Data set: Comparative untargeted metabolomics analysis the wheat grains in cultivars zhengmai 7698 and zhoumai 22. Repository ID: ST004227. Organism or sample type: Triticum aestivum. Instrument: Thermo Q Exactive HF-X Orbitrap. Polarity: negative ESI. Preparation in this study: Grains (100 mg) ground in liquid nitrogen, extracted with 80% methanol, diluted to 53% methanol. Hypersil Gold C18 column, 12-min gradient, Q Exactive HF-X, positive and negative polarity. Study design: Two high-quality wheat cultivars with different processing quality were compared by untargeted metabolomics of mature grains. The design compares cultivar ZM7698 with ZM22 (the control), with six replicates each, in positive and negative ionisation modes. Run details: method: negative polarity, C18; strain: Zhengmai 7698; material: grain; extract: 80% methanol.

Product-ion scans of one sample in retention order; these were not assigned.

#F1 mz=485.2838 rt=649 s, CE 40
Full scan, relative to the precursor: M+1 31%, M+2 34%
102.1219 (7) / 102.9562 (10) / 103.0151 (6) / 112.9848 (12) / 158.9057 (7) / 192.1351 (7) / 251.7385 (7) / 280.9224 (10) / 281.2520 (14) / 300.9684 (24) / 301.0127 (27) / 349.2380 (15) / 409.9990 (7) / 485.2812 (100)

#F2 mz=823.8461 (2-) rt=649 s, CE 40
161.2265 (22) / 202.8385 (27) / 221.6550 (57) / 221.6758 (30) / 279.2322 (52) / 280.3305 (21) / 300.9397 (27) / 301.0011 (100) / 758.8262 (29) / 764.5322 (71) / 892.5587 (26)

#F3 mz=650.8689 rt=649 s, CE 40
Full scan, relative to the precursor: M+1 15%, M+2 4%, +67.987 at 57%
216.1423 (67) / 216.1691 (100) / 239.9204 (17) / 253.1264 (19) / 301.0040 (29) / 463.3055 (23) / 546.5151 (21) / 591.1532 (18)

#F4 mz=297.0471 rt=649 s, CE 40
92.9272 (8) / 102.9563 (5) / 132.9810 (5) / 149.0087 (48) / 160.9771 (14) / 183.0117 (4) / 215.0809 (21) / 215.1077 (24) / 228.9904 (8) / 256.9865 (10) / 264.9846 (21) / 281.0192 (9) / 297.0474 (100)

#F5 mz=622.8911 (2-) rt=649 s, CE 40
96.4504 (14) / 127.3673 (15) / 155.9193 (17) / 279.2306 (18) / 300.9606 (33) / 301.0025 (94) / 302.7412 (14) / 490.4643 (14) / 576.5018 (100) / 710.2657 (34)

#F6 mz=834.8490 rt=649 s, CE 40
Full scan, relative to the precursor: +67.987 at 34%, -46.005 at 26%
66.0269 (13) / 158.9907 (15) / 159.0048 (15) / 300.9809 (100) / 455.2989 (17) / 512.4748 (14) / 609.0732 (14) / 710.5554 (22)

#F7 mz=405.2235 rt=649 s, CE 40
112.9855 (54) / 132.9798 (19) / 269.2482 (70) / 300.9832 (73) / 332.0518 (16) / 337.2360 (100) / 367.4260 (17) / 385.0053 (17)

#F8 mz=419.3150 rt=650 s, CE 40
71.9902 (13) / 151.0766 (15) / 208.1783 (14) / 300.9726 (60) / 301.0160 (35) / 351.3283 (100) / 419.3193 (94)

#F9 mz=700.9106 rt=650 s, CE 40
100.8709 (25) / 101.9357 (24) / 152.9963 (57) / 241.2200 (84) / 300.9877 (100)

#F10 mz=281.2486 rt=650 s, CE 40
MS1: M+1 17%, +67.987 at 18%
166.9946 (1) / 170.0990 (1) / 240.9927 (2) / 260.9969 (1) / 281.2485 (100)

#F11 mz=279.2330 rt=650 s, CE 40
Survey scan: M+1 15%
71.8965 (1) / 74.8911 (1) / 116.9955 (1) / 190.9942 (1) / 218.9893 (1) / 238.9969 (2) / 259.0013 (1) / 279.2331 (100)

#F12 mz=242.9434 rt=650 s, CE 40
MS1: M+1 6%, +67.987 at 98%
118.9652 (14) / 128.9961 (1) / 146.9603 (73) / 160.9780 (3) / 174.9308 (2) / 174.9554 (100) / 194.9892 (1) / 202.9937 (2) / 223.0020 (2)

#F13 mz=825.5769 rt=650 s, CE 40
68.0644 (17) / 153.9648 (14) / 173.1373 (15) / 277.2206 (17) / 278.2232 (33) / 279.2331 (100) / 280.2397 (27) / 281.2510 (23) / 301.0061 (71) / 710.0305 (38)

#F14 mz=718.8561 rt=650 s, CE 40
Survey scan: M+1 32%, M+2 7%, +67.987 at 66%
59.0129 (15) / 74.9747 (12) / 158.9366 (14) / 203.9910 (14) / 300.9901 (100) / 356.8551 (13) / 400.0640 (12) / 522.3588 (13) / 533.5910 (12) / 654.3399 (13) / 709.2903 (25)

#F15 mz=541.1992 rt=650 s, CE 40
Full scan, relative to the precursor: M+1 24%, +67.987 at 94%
88.0050 (6) / 112.9846 (100) / 118.0734 (6) / 180.9733 (13) / 209.0812 (6) / 214.8327 (55) / 214.8587 (29) / 241.1190 (6) / 269.2488 (44) / 300.9863 (24) / 337.2368 (60) / 481.3214 (9)

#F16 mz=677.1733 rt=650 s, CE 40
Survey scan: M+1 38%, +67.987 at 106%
112.9855 (68) / 161.1360 (29) / 300.9859 (100) / 347.7361 (30) / 381.7053 (27) / 382.1627 (28) / 440.1137 (32)

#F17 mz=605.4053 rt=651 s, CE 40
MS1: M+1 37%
99.0464 (9) / 133.0298 (28) / 160.0167 (17) / 175.0411 (25) / 300.9814 (52) / 301.0220 (17) / 411.0476 (11) / 605.4096 (100)

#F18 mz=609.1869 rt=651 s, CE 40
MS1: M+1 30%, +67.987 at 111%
112.9850 (24) / 146.1164 (22) / 248.8419 (20) / 300.9757 (100) / 301.0168 (46)

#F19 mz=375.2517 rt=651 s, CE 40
102.9557 (100) / 112.9845 (19) / 170.9432 (12) / 180.9741 (3) / 227.7777 (2) / 238.9314 (24) / 300.9788 (9) / 307.2641 (39) / 314.9967 (2) / 326.9552 (2) / 342.1256 (2) / 375.2512 (25)

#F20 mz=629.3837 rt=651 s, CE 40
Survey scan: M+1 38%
62.0816 (28) / 85.9658 (29) / 106.9577 (32) / 165.0930 (100) / 300.9830 (67) / 394.7245 (32) / 397.2423 (75) / 458.9148 (34) / 545.5414 (29) / 595.2356 (31) / 622.4503 (33)

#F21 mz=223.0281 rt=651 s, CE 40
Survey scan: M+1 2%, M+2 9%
74.9897 (8) / 93.0004 (2) / 112.9855 (1) / 149.0087 (7) / 182.9884 (1) / 202.9948 (1) / 206.9966 (4) / 223.0282 (100)

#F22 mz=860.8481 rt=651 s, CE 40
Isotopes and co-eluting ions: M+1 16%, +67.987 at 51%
62.4586 (14) / 141.6045 (7) / 152.5406 (7) / 171.6188 (6) / 213.3729 (100) / 213.3988 (44) / 300.9810 (35)

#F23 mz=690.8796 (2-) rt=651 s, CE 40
97.4251 (8) / 98.1422 (7) / 152.7531 (7) / 214.6093 (100) / 300.9730 (16) / 301.0132 (12) / 438.5706 (7) / 582.8340 (8) / 699.5917 (7)

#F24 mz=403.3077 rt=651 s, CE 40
81.0335 (30) / 122.0377 (10) / 300.9821 (15) / 359.3688 (13) / 361.3481 (100) / 403.3024 (61)

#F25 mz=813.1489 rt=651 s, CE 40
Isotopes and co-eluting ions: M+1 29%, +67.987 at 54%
58.9914 (6) / 112.9846 (6) / 213.9777 (100) / 215.0775 (5) / 225.1996 (6) / 300.9664 (10) / 301.0081 (17) / 499.7610 (6) / 768.5948 (6)

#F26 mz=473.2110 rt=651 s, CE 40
112.9843 (76) / 205.1590 (100) / 242.2602 (8) / 267.1158 (53) / 269.2491 (70) / 300.9786 (42) / 337.2366 (80) / 391.2663 (10) / 457.2515 (63)

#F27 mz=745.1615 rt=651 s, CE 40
65.8944 (10) / 81.0478 (10) / 112.9855 (13) / 133.8548 (10) / 136.9695 (10) / 255.2374 (31) / 266.7433 (13) / 279.2374 (44) / 300.9884 (100) / 325.6901 (11) / 710.6393 (23) / 710.7592 (13)

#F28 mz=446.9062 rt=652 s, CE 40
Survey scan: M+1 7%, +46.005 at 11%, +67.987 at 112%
55.9486 (2) / 65.0343 (2) / 118.9662 (4) / 146.9604 (46) / 159.1040 (2) / 174.9555 (100) / 204.0083 (2) / 225.0082 (2) / 242.9437 (47) / 300.9706 (9) / 301.0144 (7) / 310.9313 (10) / 315.9109 (2) / 363.3359 (2)

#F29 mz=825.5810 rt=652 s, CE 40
215.9641 (100) / 277.2195 (10) / 279.2365 (36) / 281.2519 (26) / 300.9951 (29) / 692.4575 (9) / 753.7117 (10)

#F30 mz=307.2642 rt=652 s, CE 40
102.9352 (1) / 102.9557 (95) / 112.9844 (12) / 170.9436 (8) / 180.9743 (1) / 218.9883 (1) / 238.9349 (4) / 266.9904 (2) / 286.9982 (1) / 300.9743 (3) / 301.0151 (2) / 307.2644 (100)

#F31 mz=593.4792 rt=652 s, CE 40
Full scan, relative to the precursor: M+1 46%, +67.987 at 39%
297.2436 (90) / 300.9846 (52) / 313.2390 (65) / 332.7285 (8) / 523.5286 (8) / 544.3359 (8) / 593.4860 (100)

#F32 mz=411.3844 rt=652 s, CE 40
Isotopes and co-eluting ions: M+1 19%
54.8973 (3) / 206.8981 (10) / 274.8901 (3) / 300.9920 (10) / 365.3791 (41) / 411.3859 (100)

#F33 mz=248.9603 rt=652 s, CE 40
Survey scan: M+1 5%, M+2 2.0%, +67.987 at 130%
112.9845 (100) / 180.9726 (3) / 216.7665 (1)

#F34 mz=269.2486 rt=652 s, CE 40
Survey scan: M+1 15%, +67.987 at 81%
144.8921 (1) / 200.9986 (1) / 228.9925 (2) / 248.9992 (1) / 269.2487 (100)

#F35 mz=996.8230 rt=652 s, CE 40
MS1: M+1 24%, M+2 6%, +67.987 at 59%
70.0791 (21) / 90.9665 (23) / 300.9730 (100) / 301.0155 (64) / 421.7549 (28) / 710.0006 (46)

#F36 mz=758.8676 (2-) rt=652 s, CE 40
112.9846 (14) / 117.2021 (13) / 156.0554 (13) / 185.9145 (12) / 300.9976 (100) / 351.3172 (17) / 457.3697 (13) / 709.9033 (20) / 710.0273 (25) / 711.1281 (15) / 984.9756 (16)

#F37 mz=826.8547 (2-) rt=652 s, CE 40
179.2733 (6) / 214.5678 (8) / 214.5992 (53) / 214.6228 (44) / 279.2327 (100) / 280.2359 (26) / 281.2493 (38) / 282.2517 (16) / 300.9814 (28) / 346.4561 (7) / 766.5379 (77)

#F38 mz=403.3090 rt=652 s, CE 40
81.0334 (30) / 122.0361 (12) / 301.0016 (21) / 359.3679 (17) / 361.3477 (100)

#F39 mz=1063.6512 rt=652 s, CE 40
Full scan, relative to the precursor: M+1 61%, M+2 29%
84.9481 (11) / 205.1619 (30) / 211.0863 (11) / 221.1196 (22) / 223.9473 (12) / 263.2294 (11) / 301.0011 (39) / 333.1760 (12) / 415.9583 (12) / 495.4404 (12) / 1063.6570 (100)

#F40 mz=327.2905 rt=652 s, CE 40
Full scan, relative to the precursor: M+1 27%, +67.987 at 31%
59.0126 (37) / 87.9254 (6) / 102.9483 (14) / 146.9391 (17) / 190.9299 (15) / 240.9905 (8) / 281.2533 (9) / 281.2845 (31) / 300.9624 (15) / 301.0049 (41) / 306.9883 (9) / 327.2906 (100)

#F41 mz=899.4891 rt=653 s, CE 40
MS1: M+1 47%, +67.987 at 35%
97.0663 (26) / 280.3091 (27) / 300.9324 (28) / 300.9915 (100) / 407.4350 (25) / 506.8031 (27)

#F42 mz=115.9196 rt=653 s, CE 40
58.9776 (7) / 62.3606 (12) / 84.7952 (9) / 99.9254 (20) / 115.9196 (100)

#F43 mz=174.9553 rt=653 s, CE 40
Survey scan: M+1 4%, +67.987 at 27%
102.9700 (1) / 118.9652 (31) / 132.9806 (1) / 146.9603 (100) / 160.9760 (6) / 174.9554 (15)

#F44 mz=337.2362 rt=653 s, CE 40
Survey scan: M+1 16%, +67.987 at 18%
96.9594 (4) / 121.0094 (2) / 132.9789 (3) / 213.8244 (28) / 269.2487 (100) / 300.9922 (8) / 316.9857 (3) / 337.2382 (60)

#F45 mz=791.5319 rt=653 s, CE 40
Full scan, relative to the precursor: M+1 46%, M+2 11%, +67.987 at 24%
61.9238 (15) / 77.1044 (14) / 79.0640 (17) / 216.8410 (100) / 216.8666 (36) / 221.8251 (16) / 279.2369 (35) / 300.9722 (18) / 301.0050 (27) / 338.6861 (15) / 455.9745 (15)

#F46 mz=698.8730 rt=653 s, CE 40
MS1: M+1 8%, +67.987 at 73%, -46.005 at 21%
167.8063 (13) / 237.7712 (13) / 300.9974 (100) / 371.0591 (12)

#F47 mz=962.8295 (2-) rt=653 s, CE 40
243.7966 (18) / 300.9929 (100) / 618.2610 (16) / 711.1992 (38) / 847.5934 (15) / 925.1615 (17) / 1014.3574 (15) / 1242.5844 (16)

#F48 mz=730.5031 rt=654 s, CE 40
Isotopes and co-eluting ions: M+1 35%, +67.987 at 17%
76.9533 (12) / 78.9582 (22) / 129.1589 (13) / 152.9952 (29) / 215.2107 (71) / 215.2376 (100) / 219.2037 (17) / 219.9690 (14) / 255.2366 (63) / 280.6936 (13) / 300.9661 (15) / 301.0033 (42) / 316.8964 (14)

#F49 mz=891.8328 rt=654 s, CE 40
77.8865 (22) / 122.9554 (21) / 208.0982 (19) / 300.9806 (100) / 451.8735 (20) / 505.5108 (20) / 711.3669 (32)

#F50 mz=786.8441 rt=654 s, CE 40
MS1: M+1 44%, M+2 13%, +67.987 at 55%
243.7426 (11) / 245.7473 (10) / 300.9869 (100) / 340.3789 (11) / 710.6844 (33)

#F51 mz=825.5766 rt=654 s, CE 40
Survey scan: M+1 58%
70.0127 (18) / 201.1059 (16) / 248.9675 (20) / 279.2375 (61) / 281.2528 (40) / 301.0040 (100) / 381.6719 (20) / 710.5537 (18) / 783.3931 (19)

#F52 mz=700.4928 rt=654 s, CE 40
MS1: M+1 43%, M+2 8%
78.9577 (28) / 152.9951 (35) / 241.2171 (100) / 279.2358 (10) / 300.9839 (13) / 428.9064 (6) / 700.4927 (59)

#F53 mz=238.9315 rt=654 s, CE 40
74.9852 (1) / 74.9896 (5) / 91.0210 (7) / 93.0007 (1) / 102.9557 (39) / 112.9842 (3) / 149.0086 (3) / 190.9936 (1) / 206.9994 (2) / 218.9893 (1) / 222.9942 (3) / 223.0281 (100)

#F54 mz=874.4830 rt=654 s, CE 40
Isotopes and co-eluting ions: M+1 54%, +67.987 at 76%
178.8030 (17) / 300.9817 (100) / 429.7962 (18) / 681.3737 (16) / 710.7077 (32) / 752.9698 (20)

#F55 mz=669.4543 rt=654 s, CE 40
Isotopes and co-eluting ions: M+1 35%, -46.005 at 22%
78.9584 (12) / 96.0962 (6) / 125.0968 (10) / 152.9966 (9) / 213.7636 (100) / 255.2328 (31) / 300.9971 (31) / 317.9717 (7) / 669.4638 (14)

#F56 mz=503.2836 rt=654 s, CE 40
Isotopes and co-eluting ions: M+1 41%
51.9082 (4) / 53.0646 (5) / 55.9199 (4) / 83.8666 (4) / 95.0773 (4) / 99.9245 (27) / 102.9573 (5) / 115.9211 (6) / 217.9177 (32) / 300.9784 (7) / 457.4136 (5) / 503.2833 (100)

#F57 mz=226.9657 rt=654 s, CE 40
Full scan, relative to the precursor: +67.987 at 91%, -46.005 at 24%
86.9932 (8) / 102.9885 (11) / 114.9876 (19) / 130.9826 (78) / 140.9958 (5) / 142.9932 (12) / 158.9778 (100) / 162.9993 (9) / 178.9943 (7) / 181.0734 (5) / 206.9897 (9) / 207.0087 (5) / 217.8988 (6) / 217.9330 (4)

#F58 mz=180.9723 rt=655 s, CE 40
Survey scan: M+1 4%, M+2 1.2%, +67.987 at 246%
101.0241 (1) / 112.9845 (100) / 149.0083 (3)

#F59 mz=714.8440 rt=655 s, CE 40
78.9579 (30) / 96.9687 (3) / 152.9950 (38) / 255.2053 (1) / 255.2330 (100) / 283.9544 (1) / 300.9846 (7) / 340.2291 (1) / 458.2725 (3) / 711.1374 (2)

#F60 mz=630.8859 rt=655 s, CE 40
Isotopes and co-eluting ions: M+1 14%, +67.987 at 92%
95.9831 (25) / 134.9890 (24) / 300.9684 (72) / 301.0119 (100)

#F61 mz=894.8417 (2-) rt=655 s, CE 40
147.9058 (16) / 192.7282 (14) / 238.5614 (18) / 250.3245 (16) / 300.9985 (100) / 352.2594 (18) / 359.0118 (20) / 405.6505 (16) / 710.7582 (31)

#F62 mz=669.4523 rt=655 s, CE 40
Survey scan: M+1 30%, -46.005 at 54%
78.9585 (43) / 125.0970 (40) / 135.1588 (22) / 152.9965 (34) / 187.0988 (20) / 255.2330 (88) / 277.2208 (23) / 300.9867 (100) / 337.7499 (16) / 391.2300 (38) / 425.0381 (18) / 497.4262 (18) / 626.6198 (18)

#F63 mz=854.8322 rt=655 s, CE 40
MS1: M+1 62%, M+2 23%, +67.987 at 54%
80.0774 (29) / 183.8515 (35) / 278.2143 (27) / 300.9769 (100) / 301.0342 (33) / 420.6885 (29) / 465.2213 (28)

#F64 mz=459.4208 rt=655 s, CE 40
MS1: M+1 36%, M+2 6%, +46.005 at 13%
51.0462 (4) / 51.0492 (1) / 81.0335 (1) / 300.9875 (2) / 415.4374 (1) / 417.4105 (4) / 459.4207 (100)

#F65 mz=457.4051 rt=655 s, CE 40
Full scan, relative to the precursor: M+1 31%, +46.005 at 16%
81.0337 (1) / 214.0116 (1) / 214.0398 (1) / 214.0679 (6) / 214.1051 (7) / 214.1321 (1) / 226.0484 (1) / 247.2063 (1) / 265.0710 (1) / 300.9977 (5) / 391.3403 (1) / 415.3996 (2) / 429.3421 (2) / 457.4051 (100)

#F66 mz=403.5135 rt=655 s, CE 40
81.0334 (28) / 122.0365 (14) / 300.9921 (19) / 359.3687 (16) / 361.3478 (100)

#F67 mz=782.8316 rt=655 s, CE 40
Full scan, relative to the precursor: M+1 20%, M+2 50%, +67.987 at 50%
59.9547 (9) / 110.1067 (10) / 119.9804 (13) / 127.0059 (12) / 222.0015 (11) / 257.7992 (10) / 300.9771 (100) / 301.0197 (26) / 325.1243 (11) / 711.5231 (24) / 715.9342 (12)

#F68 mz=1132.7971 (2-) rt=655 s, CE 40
183.4477 (18) / 300.9664 (73) / 301.0104 (100) / 710.3248 (61) / 883.8889 (18) / 1102.4414 (25) / 1112.9536 (18) / 1981.6158 (27)

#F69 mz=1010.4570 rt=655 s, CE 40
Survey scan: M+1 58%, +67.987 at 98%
127.8465 (10) / 213.9718 (44) / 213.9983 (100) / 262.7219 (10) / 279.2361 (14) / 286.3476 (10) / 300.9787 (24) / 467.4060 (8) / 738.5152 (17) / 806.5073 (11)

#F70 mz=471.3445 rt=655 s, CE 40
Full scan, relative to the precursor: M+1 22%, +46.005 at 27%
112.9849 (4) / 115.9205 (9) / 130.9447 (14) / 198.9331 (7) / 249.8026 (4) / 301.0049 (22) / 350.1247 (3) / 361.3533 (6) / 403.3581 (100) / 471.3472 (19)

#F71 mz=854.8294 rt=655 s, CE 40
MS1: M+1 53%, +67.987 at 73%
125.0072 (18) / 138.9112 (15) / 300.9821 (100) / 321.7329 (17) / 354.2661 (18) / 710.6184 (23)

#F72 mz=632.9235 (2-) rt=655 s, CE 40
87.8023 (41) / 153.7918 (43) / 221.6422 (90) / 221.6632 (100) / 221.6873 (41) / 227.8845 (40) / 300.9777 (94) / 323.8634 (45) / 352.5720 (41) / 429.7110 (41) / 982.0196 (47)

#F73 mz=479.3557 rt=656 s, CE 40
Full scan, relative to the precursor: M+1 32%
56.0796 (2) / 87.0076 (4) / 156.9204 (2) / 173.9891 (2) / 206.8974 (4) / 274.8860 (3) / 300.9861 (11) / 337.1848 (7) / 342.8768 (3) / 351.2008 (6) / 365.2184 (3) / 365.3799 (2) / 411.3850 (7) / 479.3574 (100)

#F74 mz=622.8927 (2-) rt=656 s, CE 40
115.9716 (22) / 127.5244 (22) / 133.5575 (20) / 255.2322 (65) / 267.1968 (33) / 293.1746 (28) / 300.9773 (100) / 347.6837 (19) / 711.9124 (38) / 935.4258 (23)

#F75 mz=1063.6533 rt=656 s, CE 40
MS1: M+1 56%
175.1514 (12) / 177.0863 (11) / 215.8938 (11) / 220.0009 (12) / 221.1203 (13) / 300.9774 (100) / 712.1939 (16) / 712.3412 (28) / 950.7302 (13) / 1063.6691 (48)

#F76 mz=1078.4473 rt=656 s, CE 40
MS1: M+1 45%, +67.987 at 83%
245.1379 (24) / 279.2343 (33) / 300.9659 (40) / 301.0070 (100) / 711.0506 (46) / 738.5171 (28) / 866.2733 (23)

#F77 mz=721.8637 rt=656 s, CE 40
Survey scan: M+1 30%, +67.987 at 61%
78.9585 (27) / 174.9575 (10) / 199.8091 (14) / 300.9822 (100) / 711.8535 (32)

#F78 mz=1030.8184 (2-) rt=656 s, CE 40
220.1517 (10) / 300.9990 (100) / 309.3593 (10) / 524.0474 (10) / 713.0147 (30) / 1121.1702 (10) / 1337.9688 (10)

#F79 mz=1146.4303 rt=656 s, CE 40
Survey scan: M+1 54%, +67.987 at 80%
84.8896 (15) / 121.1053 (13) / 161.0812 (14) / 300.9820 (100) / 685.9689 (16) / 710.7808 (20) / 710.9010 (27) / 1102.9296 (17)

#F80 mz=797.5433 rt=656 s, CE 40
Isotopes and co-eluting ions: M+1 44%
59.9711 (28) / 252.9470 (30) / 300.9698 (55) / 301.0100 (100) / 396.4270 (37)

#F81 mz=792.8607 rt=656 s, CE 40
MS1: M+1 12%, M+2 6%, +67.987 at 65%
55.8914 (9) / 112.9853 (19) / 138.0438 (11) / 233.1623 (10) / 300.9834 (100) / 466.7453 (13) / 577.5197 (11)

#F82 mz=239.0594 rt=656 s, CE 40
74.9895 (6) / 91.0210 (8) / 93.0004 (1) / 102.9557 (39) / 112.9855 (3) / 149.0100 (3) / 206.9988 (2) / 218.9890 (1) / 222.9929 (3) / 223.0281 (100) / 239.0628 (2)

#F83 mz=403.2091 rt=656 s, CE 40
81.0334 (23) / 122.0377 (9) / 300.9694 (15) / 301.0130 (14) / 359.3735 (15) / 361.3479 (100)

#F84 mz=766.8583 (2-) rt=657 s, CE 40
177.4003 (16) / 212.2653 (18) / 279.2333 (87) / 300.9969 (100) / 417.1803 (15) / 457.7665 (15) / 709.9667 (34) / 1341.2659 (21)

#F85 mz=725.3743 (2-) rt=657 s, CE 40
112.9845 (67) / 147.5885 (5) / 170.7817 (5) / 180.9713 (6) / 187.1264 (5) / 213.5793 (100) / 248.9610 (22) / 300.9857 (26) / 316.9479 (34) / 343.8400 (5) / 384.9370 (20) / 421.7378 (5) / 452.9252 (6)

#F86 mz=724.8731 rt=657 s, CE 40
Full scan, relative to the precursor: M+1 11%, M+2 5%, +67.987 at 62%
112.1266 (10) / 112.9855 (33) / 205.1537 (11) / 213.9595 (88) / 213.9856 (100) / 233.2207 (11) / 248.9614 (21) / 300.9720 (21) / 301.0109 (25) / 316.9498 (18)

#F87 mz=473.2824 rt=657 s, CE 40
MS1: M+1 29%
178.7973 (1) / 205.1593 (15) / 207.9344 (1) / 267.1202 (1) / 300.9871 (4) / 399.9821 (1) / 405.3686 (1) / 432.4955 (1) / 457.2592 (6) / 473.2826 (100)

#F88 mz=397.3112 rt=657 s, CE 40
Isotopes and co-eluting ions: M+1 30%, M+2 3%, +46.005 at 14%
81.0340 (1) / 90.9327 (2) / 122.0364 (3) / 135.0442 (5) / 146.9245 (2) / 192.9279 (2) / 205.1259 (1) / 213.7659 (5) / 219.1410 (1) / 233.1573 (1) / 300.9821 (2) / 355.3043 (1) / 395.3024 (1) / 397.3112 (100)

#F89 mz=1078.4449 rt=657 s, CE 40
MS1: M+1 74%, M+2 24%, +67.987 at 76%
112.9849 (25) / 149.0721 (22) / 159.8488 (25) / 237.7350 (27) / 259.2543 (26) / 300.9648 (39) / 301.0069 (100) / 711.0181 (59) / 791.9276 (28)

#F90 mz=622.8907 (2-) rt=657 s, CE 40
89.8020 (16) / 139.6065 (17) / 255.2333 (100) / 267.1974 (78) / 293.1765 (50) / 300.9656 (41) / 301.0075 (92) / 577.7466 (21) / 649.0005 (18) / 657.3543 (18) / 703.9114 (20) / 710.0159 (39) / 710.1385 (24)

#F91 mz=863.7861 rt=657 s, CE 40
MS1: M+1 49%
293.2756 (10) / 300.9995 (100) / 426.6628 (10) / 712.1809 (37) / 819.0854 (10) / 855.9927 (11)
